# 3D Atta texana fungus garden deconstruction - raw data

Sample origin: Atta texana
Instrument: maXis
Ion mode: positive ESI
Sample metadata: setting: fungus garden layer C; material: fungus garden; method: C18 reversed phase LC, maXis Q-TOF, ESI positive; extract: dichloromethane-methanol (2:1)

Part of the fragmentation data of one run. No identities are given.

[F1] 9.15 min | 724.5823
391.2611 999
465.3323 801
521.3927 381
335.1974 368
679.5215 324
353.2072 319
595.4630 276
466.3356 249
279.1325 186
680.5291 162
409.2686 143
522.4017 143
392.2674 114
233.1295 108
567.3992 104
596.4672 104
623.3831 96
721.4961 92

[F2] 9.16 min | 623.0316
540.0054 999
623.0314 835
477.9906 333
558.0172 282
475.9941 226
393.9710 201
455.9891 201
413.9775 121
415.9755 112
331.9511 98
541.0082 87
289.9429 80
351.9568 71
457.9841 61
478.9822 61
621.4435 55
333.9497 54
353.9583 41

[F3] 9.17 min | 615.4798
177.0887 999
193.1198 442
337.2355 160
309.2041 143
469.3519 93
178.0914 87
195.0659 50
194.1215 46
338.2382 43

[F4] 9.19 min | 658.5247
241.0690 999
221.0457 814
195.0684 399
223.0584 394
169.0495 349
239.0570 346
222.0450 238
197.0860 150
179.0335 147
169.0863 145
151.0781 131
179.0726 127
313.1301 120
149.0598 117
493.3635 104
298.1314 103
242.0728 99
184.0984 97

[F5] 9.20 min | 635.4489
635.4464 999
633.4320 346
523.3209 190
409.1790 89
521.3057 79
522.3066 76
449.2506 55
411.1980 44
524.3292 38
632.5242 36
579.3854 25
478.3096 21
109.1045 19
411.3677 19
189.1657 18
410.1844 18
303.1280 17
391.2694 17

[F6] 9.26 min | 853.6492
334.1644 999
352.1739 268
335.1680 199
332.1501 153
306.1748 149
853.6389 144
288.1578 117
350.1593 115
333.1490 85
353.1750 81
464.3000 79
307.1699 55
593.4105 55
316.1605 50
261.1644 47
293.1679 43
336.1740 42
445.2682 41

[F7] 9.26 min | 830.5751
830.5735 999
828.5601 225
334.1661 189
770.5510 102
771.5540 99
288.1592 90
352.1763 75
260.1648 65
718.4613 62
335.1629 59
306.1708 58
295.1166 50
658.4286 41
477.3171 37
336.1682 36
353.1732 35
546.3000 34
277.1074 34

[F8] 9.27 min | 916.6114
916.6071 999
607.2556 299
608.2598 256
593.2754 192
378.1882 175
547.2343 167
360.1791 160
623.2489 151
856.5896 138
899.5227 130
314.1761 101
606.2823 96
592.2695 93
520.2474 87
605.2350 84
548.2374 73
591.2596 73
900.5358 72

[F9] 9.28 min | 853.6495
352.1754 999
334.1646 928
332.1506 453
306.1665 350
335.1689 311
288.1590 309
853.6577 240
353.1775 238
316.1605 213
519.3447 200
333.1458 183
350.1624 156
295.1143 129
464.3029 126
260.1628 105
389.2060 89
309.1543 88
594.4283 83

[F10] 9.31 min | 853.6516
352.1756 999
334.1647 879
853.6477 282
288.1570 280
306.1683 258
350.1621 187
316.1541 185
335.1674 166
295.1186 166
353.1806 153
332.1515 142
464.2983 138
519.3456 128
298.1496 94
270.1482 91
389.2082 90
445.2717 80
260.1664 69

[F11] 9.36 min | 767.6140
308.1490 999
382.2202 291
666.5282 217
306.1315 181
309.1489 181
512.3586 170
262.1432 157
288.1268 141
280.1539 128
442.2791 113
424.2687 112
480.3322 102
234.1483 99
396.2694 80
350.1904 79
368.2129 79
554.4044 78
438.2850 78

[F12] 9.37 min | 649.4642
649.4635 999
213.0762 684
647.4490 490
535.3215 233
477.3185 192
589.4455 186
537.3458 133
195.0648 125
590.4507 95
177.0571 76
536.3299 71
214.0798 71
423.1992 57
231.0851 49
365.1928 45
193.0504 43
538.3381 42
215.0841 41
